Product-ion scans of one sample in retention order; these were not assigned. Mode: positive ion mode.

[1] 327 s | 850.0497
227.925 | 258; 245.909 | 150; 274.959 | 155; 277.142 | 181; 279.915 | 129; 295.943 | 132; 297.929 | 111; 319.234 | 83; 321.929 | 116; 338.948 | 119; 339.278 | 101; 348.976 | 134; 359.949 | 243; 411.943 | 261; 436.946 | 103; 437.205 | 101; 440.002 | 127; 451.947 | 235; 452.940 | 62; 481.026 | 83; 523.939 | 111; 524.964 | 116; 543.955 | 119; 564.003 | 90; 583.992 | 114; 628.320 | 67; 636.003 | 57; 675.969 | 209; 676.133 | 70; 691.965 | 80; 716.034 | 65; 808.010 | 1000; 809.004 | 196; 810.019 | 101; 810.435 | 54; 850.052 | 855

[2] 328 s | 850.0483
227.925 | 167; 247.928 | 117; 268.003 | 162; 284.184 | 125; 299.263 | 100; 307.066 | 122; 309.669 | 125; 311.207 | 162; 318.925 | 172; 340.935 | 120; 383.037 | 120; 411.943 | 72; 451.946 | 182; 508.999 | 102; 536.034 | 90; 543.974 | 279; 561.936 | 125; 563.966 | 100; 564.213 | 62; 564.937 | 50; 595.292 | 162; 615.373 | 85; 636.952 | 140; 655.995 | 52; 675.960 | 177; 676.967 | 127; 761.209 | 40; 773.061 | 82; 808.001 | 1000; 809.021 | 242; 809.138 | 87; 810.039 | 90; 850.049 | 222

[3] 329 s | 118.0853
117.956 | 124; 118.085 | 1000; 118.478 | 36

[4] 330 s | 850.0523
227.929 | 83; 238.948 | 64; 248.912 | 87; 249.935 | 103; 277.133 | 56; 288.105 | 66; 320.904 | 70; 326.198 | 137; 329.984 | 85; 348.244 | 71; 348.979 | 61; 359.946 | 64; 363.240 | 77; 411.947 | 150; 431.936 | 110; 434.967 | 80; 435.104 | 80; 446.027 | 77; 449.963 | 174; 451.937 | 78; 453.947 | 61; 454.943 | 115; 482.107 | 59; 523.957 | 71; 524.966 | 77; 543.974 | 163; 563.954 | 92; 675.899 | 63; 675.971 | 156; 695.997 | 70; 786.770 | 59; 808.005 | 1000; 809.028 | 64; 814.475 | 87; 846.988 | 66; 850.058 | 654

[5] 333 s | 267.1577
111.078 | 255; 177.227 | 55; 249.154 | 205; 267.154 | 1000

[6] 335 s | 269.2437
107.082 | 943; 115.072 | 924; 132.985 | 717; 139.110 | 1000; 143.104 | 1000; 205.953 | 811; 213.176 | 981; 223.168 | 1000; 224.207 | 679; 225.217 | 849; 229.213 | 886; 230.217 | 981; 247.079 | 641; 248.232 | 566

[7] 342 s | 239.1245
95.081 | 862; 179.065 | 552; 219.220 | 379; 221.186 | 1000

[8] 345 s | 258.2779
225.146 | 27; 258.279 | 1000

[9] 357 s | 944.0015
295.140 | 724; 313.731 | 414; 333.044 | 949; 337.087 | 328; 342.127 | 1000; 415.205 | 949; 543.091 | 897; 630.695 | 983; 856.444 | 500; 905.386 | 914; 907.001 | 776

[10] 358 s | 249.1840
193.120 | 261; 197.081 | 29; 247.159 | 83; 249.180 | 1000

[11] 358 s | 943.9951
399.180 | 114; 403.814 | 93; 440.904 | 157; 459.733 | 101; 466.849 | 40; 493.324 | 77; 495.856 | 90; 538.099 | 85; 663.331 | 74; 665.387 | 37; 841.026 | 138; 881.057 | 138; 907.038 | 93; 916.991 | 45; 922.041 | 80; 944.001 | 1000

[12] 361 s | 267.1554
139.085 | 266; 187.012 | 257; 187.094 | 266; 231.146 | 225; 262.910 | 239; 267.159 | 1000

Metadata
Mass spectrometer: maXis
Run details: run type: blank
Study: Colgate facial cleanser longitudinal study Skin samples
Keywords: Facial cleanser, skin, temporal
